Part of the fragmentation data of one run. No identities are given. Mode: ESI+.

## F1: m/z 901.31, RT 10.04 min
(70.73 m/z, 100.0)|(72.72 m/z, 10.2)|(120.32 m/z, 12.2)|(127.28 m/z, 24.9)|(136.20 m/z, 57.8)|(155.09 m/z, 16.6)|(216.90 m/z, 18.0)|(228.91 m/z, 34.0)|(234.89 m/z, 6.8)|(244.87 m/z, 9.7)|(262.89 m/z, 8.7)|(285.97 m/z, 4.5)|(383.56 m/z, 55.7)|(384.57 m/z, 10.2)|(631.50 m/z, 42.1)|(632.52 m/z, 12.6)|(798.93 m/z, 5.2)|(901.31 m/z, 16.5)

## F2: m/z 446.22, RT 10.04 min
(55.84 m/z, 3.1)|(70.73 m/z, 100.0)|(71.72 m/z, 3.8)|(72.73 m/z, 25.0)|(91.53 m/z, 5.5)|(119.30 m/z, 6.1)|(120.32 m/z, 11.2)|(127.28 m/z, 4.7)|(136.20 m/z, 48.0)|(137.20 m/z, 3.6)|(155.09 m/z, 8.4)|(216.90 m/z, 10.3)|(228.91 m/z, 16.1)|(234.89 m/z, 11.9)|(244.87 m/z, 6.9)|(285.97 m/z, 6.3)|(383.56 m/z, 4.5)|(399.68 m/z, 3.3)

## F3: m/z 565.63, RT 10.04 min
(70.73 m/z, 100.0)|(72.73 m/z, 59.1)|(84.58 m/z, 10.3)|(86.62 m/z, 8.2)|(118.34 m/z, 54.6)|(120.32 m/z, 25.5)|(126.25 m/z, 10.4)|(171.07 m/z, 81.8)|(172.07 m/z, 8.3)|(198.92 m/z, 32.9)|(198.96 m/z, 63.7)|(216.90 m/z, 22.3)|(226.86 m/z, 56.0)|(244.87 m/z, 8.8)|(291.97 m/z, 20.2)|(326.11 m/z, 9.5)|(344.22 m/z, 56.3)|(345.23 m/z, 7.5)

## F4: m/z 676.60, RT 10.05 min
(70.73 m/z, 94.1)|(71.72 m/z, 3.3)|(72.73 m/z, 20.4)|(98.48 m/z, 10.7)|(120.32 m/z, 42.5)|(126.25 m/z, 4.5)|(171.07 m/z, 7.1)|(194.94 m/z, 3.5)|(198.96 m/z, 9.0)|(216.90 m/z, 6.9)|(244.87 m/z, 3.7)|(278.95 m/z, 4.8)|(342.21 m/z, 2.9)|(360.34 m/z, 3.0)|(376.49 m/z, 7.0)|(474.61 m/z, 100.0)|(475.63 m/z, 28.4)|(476.65 m/z, 5.3)

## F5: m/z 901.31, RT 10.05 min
(70.73 m/z, 100.0)|(72.73 m/z, 14.1)|(120.32 m/z, 12.3)|(127.28 m/z, 32.6)|(136.20 m/z, 61.2)|(155.09 m/z, 27.4)|(216.90 m/z, 15.6)|(228.91 m/z, 37.4)|(229.91 m/z, 4.5)|(234.89 m/z, 7.2)|(244.87 m/z, 9.3)|(262.89 m/z, 6.9)|(285.97 m/z, 3.9)|(383.56 m/z, 50.2)|(384.57 m/z, 11.5)|(631.50 m/z, 37.0)|(632.52 m/z, 14.1)|(901.31 m/z, 13.9)

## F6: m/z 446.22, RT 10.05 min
(55.84 m/z, 3.4)|(70.73 m/z, 100.0)|(72.73 m/z, 32.4)|(86.62 m/z, 4.4)|(91.53 m/z, 4.0)|(120.32 m/z, 11.6)|(127.28 m/z, 3.3)|(136.20 m/z, 62.6)|(137.20 m/z, 5.1)|(155.09 m/z, 8.1)|(216.90 m/z, 12.6)|(228.91 m/z, 27.8)|(234.89 m/z, 12.7)|(244.87 m/z, 9.9)|(262.89 m/z, 3.8)|(285.97 m/z, 4.5)|(383.56 m/z, 8.3)|(399.68 m/z, 3.5)

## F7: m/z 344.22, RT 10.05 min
(70.73 m/z, 100.0)|(71.72 m/z, 8.2)|(74.69 m/z, 7.3)|(84.58 m/z, 7.1)|(86.62 m/z, 8.0)|(87.62 m/z, 5.9)|(98.48 m/z, 9.8)|(103.43 m/z, 5.9)|(120.32 m/z, 18.0)|(151.15 m/z, 7.7)|(155.12 m/z, 6.7)|(159.07 m/z, 5.9)|(161.98 m/z, 7.7)|(167.06 m/z, 9.0)|(173.02 m/z, 6.9)|(198.92 m/z, 24.1)|(226.86 m/z, 13.8)|(251.90 m/z, 7.7)

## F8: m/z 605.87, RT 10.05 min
(56.83 m/z, 3.0)|(70.73 m/z, 100.0)|(71.72 m/z, 4.8)|(84.58 m/z, 2.5)|(104.42 m/z, 3.4)|(116.34 m/z, 26.3)|(120.32 m/z, 10.4)|(167.02 m/z, 9.5)|(216.90 m/z, 31.9)|(217.90 m/z, 4.8)|(242.82 m/z, 2.4)|(244.87 m/z, 16.9)|(245.87 m/z, 2.3)|(262.89 m/z, 1.8)|(340.15 m/z, 11.3)|(341.16 m/z, 2.2)|(360.34 m/z, 5.9)|(460.35 m/z, 3.3)

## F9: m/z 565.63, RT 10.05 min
(70.73 m/z, 100.0)|(72.73 m/z, 64.1)|(84.58 m/z, 12.2)|(101.46 m/z, 8.2)|(118.34 m/z, 63.0)|(120.32 m/z, 25.9)|(171.07 m/z, 79.1)|(194.94 m/z, 8.5)|(198.92 m/z, 29.6)|(198.96 m/z, 64.8)|(216.90 m/z, 21.6)|(226.86 m/z, 55.2)|(228.87 m/z, 8.1)|(244.87 m/z, 8.5)|(291.97 m/z, 19.5)|(340.71 m/z, 8.4)|(344.22 m/z, 54.3)|(345.23 m/z, 8.5)

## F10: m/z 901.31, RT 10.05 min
(70.73 m/z, 100.0)|(72.73 m/z, 7.6)|(120.32 m/z, 10.4)|(127.28 m/z, 23.6)|(136.20 m/z, 52.3)|(137.20 m/z, 4.9)|(155.09 m/z, 18.1)|(216.90 m/z, 15.2)|(228.91 m/z, 27.1)|(234.89 m/z, 8.2)|(244.87 m/z, 9.2)|(262.89 m/z, 8.1)|(285.97 m/z, 4.3)|(383.56 m/z, 47.2)|(384.57 m/z, 10.3)|(631.50 m/z, 41.5)|(632.52 m/z, 11.7)|(901.31 m/z, 15.4)

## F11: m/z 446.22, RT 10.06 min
(55.84 m/z, 3.9)|(70.73 m/z, 100.0)|(71.72 m/z, 3.6)|(72.73 m/z, 24.4)|(86.62 m/z, 4.1)|(91.53 m/z, 3.8)|(119.30 m/z, 4.0)|(120.32 m/z, 6.4)|(127.27 m/z, 3.1)|(136.20 m/z, 52.3)|(137.20 m/z, 5.0)|(155.09 m/z, 8.5)|(216.90 m/z, 9.2)|(228.91 m/z, 20.2)|(234.89 m/z, 11.7)|(244.87 m/z, 8.4)|(285.97 m/z, 5.2)|(399.68 m/z, 3.2)

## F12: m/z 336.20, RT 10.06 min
(55.84 m/z, 8.8)|(70.73 m/z, 100.0)|(71.72 m/z, 3.4)|(72.73 m/z, 45.5)|(73.72 m/z, 3.3)|(77.64 m/z, 3.6)|(86.62 m/z, 23.9)|(98.48 m/z, 8.9)|(103.43 m/z, 8.8)|(120.32 m/z, 41.2)|(121.32 m/z, 3.7)|(126.25 m/z, 7.0)|(132.26 m/z, 4.0)|(134.74 m/z, 13.2)|(167.06 m/z, 3.8)|(171.07 m/z, 12.1)|(194.94 m/z, 4.9)|(198.96 m/z, 4.9)

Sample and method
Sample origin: Pseudomonas aeruginosa
Mass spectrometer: timsTOF Pro
Medium: LB medium
Material: bacterial cell pellet
Extract: methanol
Time: grown to OD600 about 2
Method: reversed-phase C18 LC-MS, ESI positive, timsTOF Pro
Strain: isolate MHH16050
Project: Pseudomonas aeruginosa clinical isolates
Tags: Pseudomonas aeruginosa
